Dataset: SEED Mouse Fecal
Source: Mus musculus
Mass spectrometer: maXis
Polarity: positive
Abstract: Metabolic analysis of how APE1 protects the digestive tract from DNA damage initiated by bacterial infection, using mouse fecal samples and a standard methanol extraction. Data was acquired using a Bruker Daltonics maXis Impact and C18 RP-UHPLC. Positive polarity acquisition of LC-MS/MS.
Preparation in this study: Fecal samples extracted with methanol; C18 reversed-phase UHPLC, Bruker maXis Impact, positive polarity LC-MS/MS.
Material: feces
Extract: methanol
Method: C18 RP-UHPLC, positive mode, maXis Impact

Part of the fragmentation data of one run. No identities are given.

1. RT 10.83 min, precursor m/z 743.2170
117.0967 ... 25; 175.1421 ... 27; 380.2632 ... 22; 388.2618 ... 25; 389.2701 ... 27;
405.2652 ... 25; 409.2863 ... 31; 417.2854 ... 41; 424.2926 ... 20; 438.3089 ... 32;
446.3065 ... 49; 446.8084 ... 21; 447.3141 ... 28; 453.3135 ... 18; 467.3318 ... 28;
467.8335 ... 19; 475.3279 ... 47; 496.3519 ... 25; 504.3493 ... 39; 505.3558 ... 25;
525.3761 ... 21; 533.3734 ... 31; 562.3950 ... 23; 679.4946 ... 19; 686.8328 ... 86;
687.1663 ... 100; 687.5009 ... 72; 687.8373 ... 30; 737.5360 ... 18; 740.5154 ... 29;
740.7713 ... 51; 740.8575 ... 19; 741.0182 ... 44; 741.1885 ... 27; 741.2686 ... 26;
741.5278 ... 32

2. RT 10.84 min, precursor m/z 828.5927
99.0858 ... 1; 117.0971 ... 1; 447.3068 ... 1; 505.3517 ... 1; 563.3943 ... 1;
679.4770 ... 1; 795.5728 ... 1; 828.5932 ... 100

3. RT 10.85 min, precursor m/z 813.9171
117.0969 ... 1; 157.1301 ... 1; 175.1408 ... 1; 453.3133 ... 1; 764.8832 ... 1;
765.2134 ... 1; 765.5538 ... 1; 765.8890 ... 1; 810.5641 ... 1; 813.9172 ... 100

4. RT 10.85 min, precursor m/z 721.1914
108.0917 ... 1; 117.0969 ... 2; 157.1299 ... 1; 166.1354 ... 1; 175.1414 ... 2;
197.0868 ... 1; 233.1876 ... 1; 373.2557 ... 1; 375.2525 ... 1; 380.2609 ... 1;
389.2696 ... 1; 409.2837 ... 1; 431.2931 ... 1; 438.3069 ... 1; 447.3116 ... 1;
460.3211 ... 1; 467.3286 ... 1; 489.3431 ... 1; 496.3516 ... 1; 505.3584 ... 1;
518.3638 ... 1; 621.4459 ... 1; 679.4908 ... 1; 701.5045 ... 1; 701.8375 ... 1;
708.0006 ... 1; 718.5016 ... 10; 718.7527 ... 16; 719.0026 ... 12; 719.2562 ... 8;
719.5062 ... 4; 721.1885 ... 100

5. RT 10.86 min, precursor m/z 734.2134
117.0976 ... 49; 175.1413 ... 43; 361.2326 ... 28; 366.2479 ... 30; 380.2635 ... 32;
389.2696 ... 36; 395.2668 ... 42; 409.2855 ... 57; 419.2796 ... 35; 424.2917 ... 50;
438.3075 ... 45; 447.3152 ... 45; 453.3132 ... 69; 460.3224 ... 29; 467.3261 ... 38;
482.3345 ... 65; 496.3541 ... 38; 505.3533 ... 44; 511.3595 ... 52; 511.8590 ... 28;
525.3745 ... 36; 540.3816 ... 37; 540.8786 ... 29; 563.4021 ... 41; 569.4037 ... 32;
621.4450 ... 36; 651.4570 ... 37; 679.4927 ... 49; 686.8295 ... 85; 687.1660 ... 100;
687.4980 ... 59; 709.5053 ... 40

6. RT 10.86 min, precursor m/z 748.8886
117.0960 ... 37; 157.1301 ... 28; 175.1404 ... 34; 380.2629 ... 35; 388.2622 ... 29;
389.2703 ... 33; 409.2868 ... 55; 417.2819 ... 48; 438.3094 ... 56; 438.8087 ... 28;
446.3056 ... 70; 447.3134 ... 54; 463.3058 ... 29; 467.3275 ... 56; 475.3223 ... 48;
496.3541 ... 33; 504.3498 ... 52; 504.8497 ... 31; 505.3558 ... 50; 533.3696 ... 50;
562.3935 ... 38; 562.8951 ... 33; 563.3981 ... 40; 591.4177 ... 33; 621.4474 ... 50;
679.4897 ... 47; 737.5345 ... 59; 745.1956 ... 100; 745.5310 ... 65; 745.8683 ... 48

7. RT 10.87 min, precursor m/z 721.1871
99.0857 ... 1; 115.0810 ... 1; 117.0965 ... 2; 123.0470 ... 1; 175.1404 ... 1;
233.1844 ... 1; 373.2524 ... 1; 375.2528 ... 1; 380.2599 ... 1; 389.2662 ... 1;
402.2726 ... 1; 409.2835 ... 1; 431.2943 ... 1; 433.2956 ... 1; 438.3029 ... 1;
447.3088 ... 1; 460.3195 ... 1; 460.8220 ... 1; 467.3303 ... 1; 489.3416 ... 1;
496.3476 ... 1; 505.3544 ... 1; 518.3646 ... 1; 563.4001 ... 1; 607.4227 ... 1;
621.4474 ... 1; 665.4654 ... 1; 679.4892 ... 1; 718.4990 ... 6; 718.7485 ... 8;
719.0005 ... 6; 719.2493 ... 4; 719.4996 ... 2; 721.1851 ... 100

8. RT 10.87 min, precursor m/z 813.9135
99.0850 ... 1; 117.0969 ... 1; 810.5581 ... 1; 813.9125 ... 100

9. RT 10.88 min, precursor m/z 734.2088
99.0843 ... 43; 117.0964 ... 79; 175.1406 ... 72; 186.1316 ... 45; 380.2610 ... 54;
389.2672 ... 65; 395.2676 ... 55; 409.2823 ... 90; 424.2897 ... 90; 438.3049 ... 84;
447.3106 ... 56; 453.3102 ... 98; 453.8104 ... 45; 467.3255 ... 68; 482.3347 ... 90;
496.3485 ... 73; 505.3556 ... 72; 511.3542 ... 98; 525.3727 ... 55; 540.3740 ... 58;
563.3961 ... 59; 569.3989 ... 42; 621.4408 ... 69; 679.4858 ... 82; 686.8259 ... 100;
687.1617 ... 98; 687.4955 ... 73; 709.4977 ... 67

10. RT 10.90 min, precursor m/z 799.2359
99.0847 ... 1; 117.0959 ... 1; 750.1982 ... 1; 750.5340 ... 1; 750.8726 ... 1;
795.5679 ... 1; 799.2351 ... 100

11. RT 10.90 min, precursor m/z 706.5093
99.0851 ... 1; 115.0804 ... 1; 117.0964 ... 2; 123.0469 ... 1; 157.1261 ... 1;
175.1404 ... 1; 186.1315 ... 1; 197.0865 ... 1; 233.1840 ... 1; 313.2098 ... 1;
329.1689 ... 1; 331.2214 ... 1; 380.2599 ... 1; 389.2672 ... 1; 409.2818 ... 1;
438.3061 ... 1; 447.3103 ... 2; 467.3278 ... 1; 496.3511 ... 1; 496.8494 ... 1;
505.3539 ... 1; 525.3691 ... 1; 525.8701 ... 1; 554.3893 ... 1; 563.3971 ... 1;
621.4412 ... 1; 679.4879 ... 2; 686.8239 ... 2; 687.1609 ... 2; 687.4948 ... 1;
706.5079 ... 100

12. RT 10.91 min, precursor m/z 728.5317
117.0956 ... 66; 175.1400 ... 52; 233.1844 ... 38; 361.2349 ... 50; 366.2433 ... 42;
380.2579 ... 44; 389.2654 ... 53; 395.2651 ... 92; 409.2822 ... 58; 419.2769 ... 52;
424.2878 ... 86; 424.7905 ... 40; 438.3042 ... 89; 447.3096 ... 73; 453.3113 ... 95;
453.8110 ... 45; 467.3231 ... 73; 467.8289 ... 46; 477.3197 ... 50; 482.3323 ... 100;
482.8326 ... 64; 489.3381 ... 43; 496.3453 ... 84; 511.3548 ... 92; 511.8572 ... 56;
525.3693 ... 50; 540.3754 ... 67; 563.3996 ... 38; 569.3983 ... 50; 679.4825 ... 40;
706.1747 ... 66; 706.5074 ... 98; 706.8445 ... 56; 707.1753 ... 43; 726.1728 ... 40;
726.5074 ... 69

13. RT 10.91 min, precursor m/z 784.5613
117.0964 ... 1; 157.1295 ... 1; 175.1391 ... 1; 424.2860 ... 1; 439.2935 ... 1;
453.3094 ... 1; 468.3190 ... 1; 482.3290 ... 1; 511.3534 ... 1; 526.3679 ... 1;
540.3726 ... 1; 735.5223 ... 3; 735.8607 ... 3; 736.1927 ... 2; 736.5238 ... 1;
767.5383 ... 1; 781.5610 ... 1; 784.5594 ... 100

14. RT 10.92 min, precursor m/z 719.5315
117.0963 ... 74; 175.1395 ... 69; 375.2508 ... 46; 380.2603 ... 48; 389.2650 ... 78;
402.2742 ... 61; 409.2844 ... 90; 431.2955 ... 84; 433.2942 ... 63; 438.3041 ... 76;
447.3074 ... 100; 460.3173 ... 70; 460.8193 ... 68; 467.3252 ... 67; 489.3409 ... 83;
489.8436 ... 44; 496.3490 ... 69; 505.3541 ... 54; 518.3611 ... 68; 525.3707 ... 58;
547.3838 ... 48; 563.3976 ... 59; 607.4275 ... 50; 621.4413 ... 66; 665.4703 ... 44;
679.4862 ... 86

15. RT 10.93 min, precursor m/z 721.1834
117.0962 ... 1; 175.1405 ... 1; 380.2599 ... 1; 389.2683 ... 1; 402.2737 ... 1;
409.2812 ... 1; 431.2961 ... 1; 433.2915 ... 1; 438.3028 ... 1; 447.3095 ... 1;
460.3176 ... 1; 467.3274 ... 1; 489.3378 ... 1; 496.3473 ... 1; 518.3630 ... 1;
665.4678 ... 1; 679.4839 ... 1; 718.4947 ... 1; 718.7454 ... 2; 718.9962 ... 2;
719.2473 ... 1; 719.5000 ... 1; 721.1831 ... 100

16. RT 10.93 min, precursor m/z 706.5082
117.0959 ... 1; 175.1397 ... 1; 233.1838 ... 1; 313.2103 ... 1; 351.2384 ... 1;
380.2603 ... 1; 389.2663 ... 1; 409.2824 ... 1; 409.7828 ... 1; 438.3039 ... 1;
438.8020 ... 1; 447.3097 ... 2; 467.3249 ... 2; 467.8251 ... 1; 496.3459 ... 1;
496.8488 ... 1; 505.3543 ... 1; 525.3698 ... 1; 525.8685 ... 1; 554.3878 ... 1;
563.3978 ... 1; 621.4383 ... 1; 679.4854 ... 1; 680.4877 ... 1; 706.5070 ... 100

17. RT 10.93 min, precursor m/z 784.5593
117.0963 ... 1; 410.2743 ... 1; 468.3134 ... 1; 482.3287 ... 1; 735.5233 ... 1;
735.8596 ... 2; 736.1928 ... 1; 784.5585 ... 100

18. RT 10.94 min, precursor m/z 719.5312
117.0954 ... 65; 375.2491 ... 51; 389.2679 ... 71; 402.2718 ... 72; 409.2815 ... 76;
431.2954 ... 100; 433.2937 ... 79; 438.3040 ... 88; 447.3105 ... 94; 460.3181 ... 98;
460.8179 ... 58; 467.3257 ... 95; 489.3389 ... 93; 489.8402 ... 48; 491.3358 ... 57;
496.3477 ... 57; 505.3547 ... 76; 518.3613 ... 84; 525.3687 ... 65; 547.3831 ... 76;
563.3976 ... 55; 621.4421 ... 62; 665.4673 ... 66; 679.4835 ... 72

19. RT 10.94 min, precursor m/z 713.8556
117.0958 ... 66; 175.1400 ... 48; 373.2531 ... 47; 375.2497 ... 41; 380.2599 ... 52;
389.2666 ... 58; 402.2736 ... 75; 409.2819 ... 83; 409.7846 ... 30; 431.2959 ... 100;
431.7988 ... 34; 433.2943 ... 61; 438.3040 ... 97; 438.8049 ... 50; 447.3115 ... 65;
460.3153 ... 91; 460.8209 ... 41; 467.3250 ... 87; 467.8256 ... 36; 489.3383 ... 79;
489.8416 ... 43; 491.3366 ... 44; 496.3463 ... 67; 505.3511 ... 37; 518.3604 ... 87;
518.8608 ... 31; 525.3680 ... 39; 525.8716 ... 30; 547.3808 ... 55; 554.3891 ... 37;
563.4001 ... 36; 621.4391 ... 46; 665.4655 ... 36; 679.4823 ... 35; 711.4966 ... 45;
711.8289 ... 38

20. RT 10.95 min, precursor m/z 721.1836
117.0965 ... 1; 373.2527 ... 1; 389.2653 ... 1; 402.2746 ... 1; 409.2813 ... 1;
431.2977 ... 1; 433.2930 ... 1; 438.3054 ... 1; 447.3083 ... 1; 460.3177 ... 1;
467.3245 ... 1; 489.3383 ... 1; 496.3466 ... 1; 505.3543 ... 1; 518.3605 ... 1;
679.4845 ... 1; 718.4963 ... 1; 718.7474 ... 1; 718.9979 ... 1; 719.2488 ... 1;
721.1837 ... 100

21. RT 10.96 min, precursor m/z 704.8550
99.0853 ... 29; 117.0958 ... 47; 175.1399 ... 55; 186.1317 ... 37; 233.1838 ... 36;
313.2107 ... 36; 351.2383 ... 32; 371.2553 ... 36; 380.2594 ... 49; 380.7635 ... 33;
389.2662 ... 75; 409.2824 ... 87; 409.7839 ... 36; 438.3023 ... 100; 438.8060 ... 49;
447.3098 ... 99; 467.3268 ... 84; 467.8279 ... 57; 496.3487 ... 95; 496.8509 ... 48;
505.3536 ... 72; 525.3700 ... 58; 525.8699 ... 37; 554.3907 ... 35; 563.3986 ... 55;
583.4077 ... 27; 621.4424 ... 73; 679.4853 ... 86; 680.4855 ... 29; 701.8339 ... 35

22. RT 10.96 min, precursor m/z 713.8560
117.0958 ... 58; 175.1399 ... 50; 313.2091 ... 34; 373.2516 ... 60; 375.2496 ... 43;
380.2594 ... 54; 389.2641 ... 54; 402.2740 ... 91; 409.2836 ... 88; 409.7863 ... 35;
431.2948 ... 96; 433.2914 ... 62; 438.3046 ... 100; 438.8028 ... 34; 447.3088 ... 61;
460.3169 ... 85; 460.8189 ... 40; 467.3265 ... 73; 489.3412 ... 87; 489.8430 ... 34;
491.3344 ... 37; 496.3467 ... 63; 496.8461 ... 38; 505.3515 ... 55; 518.3624 ... 67;
518.8625 ... 33; 525.3726 ... 42; 547.3821 ... 44; 563.3994 ... 36; 576.4062 ... 35;
621.4400 ... 45; 665.4684 ... 33; 679.4843 ... 39; 711.2440 ... 35; 711.4935 ... 82;
711.8334 ... 56

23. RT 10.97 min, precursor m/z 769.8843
117.0962 ... 1; 157.1277 ... 1; 175.1396 ... 1; 388.2582 ... 1; 389.2652 ... 1;
438.3032 ... 1; 446.2999 ... 1; 447.3124 ... 1; 475.3255 ... 1; 504.3428 ... 1;
505.3539 ... 1; 525.3669 ... 1; 533.3678 ... 1; 562.3882 ... 1; 621.4391 ... 1;
706.5104 ... 1; 720.8476 ... 2; 721.1840 ... 4; 721.5178 ... 3; 721.8528 ... 1;
722.1878 ... 1; 737.5259 ... 1; 766.2786 ... 3; 766.5291 ... 3; 766.7807 ... 2;
767.0307 ... 1; 767.2797 ... 1; 767.5465 ... 1; 769.8828 ... 100

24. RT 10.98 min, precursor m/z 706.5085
117.0964 ... 1; 175.1401 ... 1; 313.2089 ... 1; 380.2604 ... 1; 389.2674 ... 1;
409.2819 ... 1; 409.7842 ... 1; 438.3036 ... 1; 438.8057 ... 1; 447.3098 ... 1;
467.3263 ... 1; 467.8255 ... 1; 496.3477 ... 1; 496.8505 ... 1; 505.3528 ... 1;
525.3713 ... 1; 525.8719 ... 1; 554.3914 ... 1; 563.3972 ... 1; 621.4404 ... 1;
679.4861 ... 1; 706.5079 ... 100

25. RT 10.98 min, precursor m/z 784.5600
157.1286 ... 1; 410.2744 ... 1; 438.3025 ... 1; 439.2961 ... 1; 468.3156 ... 1;
497.3364 ... 1; 526.3625 ... 1; 555.3845 ... 1; 584.4042 ... 1; 784.5598 ... 100

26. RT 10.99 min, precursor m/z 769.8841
99.0853 ... 1; 117.0966 ... 1; 175.1404 ... 1; 417.2789 ... 1; 438.3044 ... 1;
446.3027 ... 1; 467.3271 ... 1; 475.3248 ... 1; 504.3454 ... 1; 621.4393 ... 1;
720.8502 ... 1; 721.1854 ... 2; 721.5172 ... 2; 721.8502 ... 1; 737.5277 ... 1;
766.2769 ... 1; 766.5309 ... 2; 766.7827 ... 1; 767.0331 ... 1; 767.5425 ... 1;
769.8834 ... 100

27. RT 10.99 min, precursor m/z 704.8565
117.0964 ... 55; 175.1398 ... 38; 186.1314 ... 34; 331.2229 ... 33; 351.2381 ... 28;
371.2556 ... 28; 380.2608 ... 61; 389.2668 ... 63; 409.2810 ... 85; 409.7843 ... 44;
438.3041 ... 100; 438.8054 ... 57; 447.3092 ... 86; 448.3128 ... 28; 467.3247 ... 96;
467.8266 ... 50; 496.3477 ... 80; 496.8501 ... 42; 505.3546 ... 66; 525.3704 ... 67;
525.8715 ... 37; 554.3899 ... 59; 554.8903 ... 33; 563.3973 ... 54; 612.4357 ... 28;
621.4391 ... 64; 679.4850 ... 91; 680.4910 ... 30

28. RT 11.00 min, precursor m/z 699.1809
117.0959 ... 41; 175.1399 ... 36; 186.1314 ... 17; 233.1844 ... 23; 313.2099 ... 24;
331.2234 ... 18; 351.2379 ... 33; 371.2555 ... 24; 380.2598 ... 68; 380.7644 ... 25;
389.2659 ... 56; 409.2823 ... 100; 409.7829 ... 37; 429.2984 ... 17; 438.3040 ... 93;
438.8049 ... 43; 447.3101 ... 62; 467.3261 ... 93; 467.8275 ... 42; 496.3476 ... 79;
496.8496 ... 38; 505.3545 ... 41; 525.3698 ... 49; 525.8737 ... 28; 554.3937 ... 44;
554.8912 ... 20; 563.3963 ... 31; 583.4157 ... 26; 612.4355 ... 19; 621.4429 ... 33;
679.4864 ... 36; 696.4828 ... 67; 696.7339 ... 93; 696.9844 ... 88; 697.2366 ... 46;
697.4861 ... 20

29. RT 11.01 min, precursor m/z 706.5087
117.0966 ... 1; 380.2590 ... 1; 389.2664 ... 1; 409.2834 ... 1; 438.3034 ... 1;
438.8067 ... 1; 447.3103 ... 1; 467.3254 ... 1; 467.8276 ... 1; 496.3488 ... 1;
496.8506 ... 1; 505.3533 ... 1; 525.3693 ... 1; 554.3895 ... 1; 563.3975 ... 1;
621.4410 ... 1; 679.4876 ... 1; 706.5084 ... 100

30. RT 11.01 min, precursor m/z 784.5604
439.2947 ... 1; 447.3105 ... 1; 468.3197 ... 1; 497.3395 ... 1; 526.3637 ... 1;
555.3830 ... 1; 584.4075 ... 1; 784.5599 ... 100

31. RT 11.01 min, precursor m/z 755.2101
117.0953 ... 1; 123.0477 ... 1; 157.1297 ... 1; 175.1399 ... 1; 233.1831 ... 1;
389.2649 ... 1; 395.2650 ... 1; 409.2828 ... 1; 438.3011 ... 1; 447.3120 ... 1;
453.3096 ... 1; 453.8127 ... 1; 477.3195 ... 1; 482.8341 ... 1; 505.3527 ... 1;
511.3525 ... 1; 540.3739 ... 1; 569.4000 ... 1; 598.4200 ... 1; 679.4884 ... 1;
706.1756 ... 4; 706.5086 ... 7; 706.8432 ... 5; 707.1793 ... 2; 707.5102 ... 1;
709.4922 ... 1; 737.5361 ... 1; 752.5398 ... 1; 752.8786 ... 1; 755.2072 ... 100

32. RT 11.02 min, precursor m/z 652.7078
123.0463 ... 4; 133.0909 ... 1; 137.0643 ... 3; 165.0604 ... 1; 179.1114 ... 1;
181.0918 ... 3; 183.0686 ... 1; 193.0907 ... 2; 195.1056 ... 2; 197.0861 ... 3;
209.0869 ... 3; 211.1046 ... 3; 223.1056 ... 2; 233.1812 ... 1; 237.1170 ... 2;
251.0992 ... 2; 251.1362 ... 2; 255.1321 ... 2; 271.1239 ... 1; 295.1662 ... 2;
297.1443 ... 1; 307.1682 ... 1; 311.1569 ... 2; 313.2171 ... 1; 323.1592 ... 1;
329.1704 ... 3; 345.1711 ... 2; 349.2159 ... 1; 367.2356 ... 1; 369.2003 ... 2;
381.1997 ... 1; 389.2659 ... 2; 498.3258 ... 1; 511.3548 ... 2; 649.4632 ... 2;
652.7068 ... 100

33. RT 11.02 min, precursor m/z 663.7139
117.0958 ... 1; 123.0477 ... 4; 137.0627 ... 2; 165.0984 ... 1; 179.0771 ... 2;
181.0916 ... 3; 193.0941 ... 2; 195.1033 ... 2; 197.0851 ... 4; 209.0850 ... 2;
211.1044 ... 2; 223.1036 ... 3; 255.1296 ... 2; 267.1306 ... 2; 271.1234 ... 2;
295.1632 ... 1; 309.1860 ... 2; 311.1524 ... 2; 329.1711 ... 2; 343.1869 ... 2;
345.1619 ... 2; 351.1944 ... 1; 357.1709 ... 1; 393.2132 ... 1; 439.2196 ... 6;
440.2218 ... 2; 495.2844 ... 15; 496.2900 ... 5; 497.2936 ... 1; 551.3510 ... 9;
552.3534 ... 5; 591.4099 ... 1; 607.4152 ... 7; 608.4131 ... 2; 661.3608 ... 2;
663.7140 ... 100

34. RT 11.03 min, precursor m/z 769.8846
446.3018 ... 1; 447.3103 ... 1; 467.3268 ... 1; 475.3228 ... 1; 504.3447 ... 1;
562.3899 ... 1; 721.1848 ... 1; 721.5200 ... 1; 737.5303 ... 1; 766.5309 ... 1;
769.8838 ... 100

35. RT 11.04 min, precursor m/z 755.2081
99.0857 ... 1; 117.0962 ... 1; 175.1405 ... 1; 389.2675 ... 1; 395.2662 ... 1;
424.2851 ... 1; 438.3036 ... 1; 447.3103 ... 1; 453.3096 ... 1; 467.3282 ... 1;
482.3325 ... 1; 496.3498 ... 1; 505.3539 ... 1; 511.3529 ... 1; 679.4904 ... 1;
706.1728 ... 3; 706.5076 ... 3; 706.8411 ... 3; 707.1779 ... 2; 707.5095 ... 1;
737.5267 ... 1; 755.2077 ... 100

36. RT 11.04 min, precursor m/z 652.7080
123.0473 ... 4; 137.0646 ... 2; 181.0917 ... 2; 193.0924 ... 2; 195.1069 ... 2;
197.0862 ... 3; 209.0865 ... 3; 211.1042 ... 3; 223.0993 ... 2; 235.1393 ... 2;
237.1195 ... 2; 253.1144 ... 2; 255.1294 ... 2; 267.1303 ... 2; 271.1252 ... 2;
283.1266 ... 1; 293.1475 ... 2; 295.1625 ... 1; 307.1621 ... 1; 309.1436 ... 1;
323.1576 ... 1; 329.1689 ... 3; 345.1641 ... 2; 349.1787 ... 1; 351.1543 ... 2;
351.1945 ... 1; 353.2076 ... 2; 369.2051 ... 1; 393.2209 ... 1; 438.3071 ... 1;
498.3280 ... 1; 540.3768 ... 1; 649.2045 ... 1; 649.4589 ... 2; 650.3730 ... 1;
652.7065 ... 100

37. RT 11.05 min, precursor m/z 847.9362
99.0855 ... 1; 117.0967 ... 1; 175.1393 ... 1; 505.3412 ... 1; 784.5555 ... 1;
798.9025 ... 1; 799.2352 ... 2; 799.5710 ... 2; 799.9045 ... 1; 847.9348 ... 100

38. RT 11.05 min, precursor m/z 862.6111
99.0855 ... 1; 117.0973 ... 1; 175.1396 ... 1; 469.3081 ... 1; 737.5145 ... 1;
814.2495 ... 1; 818.2475 ... 1; 818.9205 ... 1; 833.2578 ... 1; 862.6113 ... 100

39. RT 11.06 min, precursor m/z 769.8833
389.2661 ... 1; 438.3056 ... 1; 446.3014 ... 1; 447.3078 ... 1; 467.3261 ... 1;
475.3215 ... 1; 496.3478 ... 1; 504.3444 ... 1; 505.3538 ... 1; 769.8832 ... 100

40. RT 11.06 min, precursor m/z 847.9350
99.0849 ... 1; 117.0953 ... 1; 123.0470 ... 1; 175.1405 ... 1; 389.2603 ... 1;
679.4740 ... 1; 798.9036 ... 1; 799.2297 ... 1; 799.5708 ... 1; 847.9350 ... 100
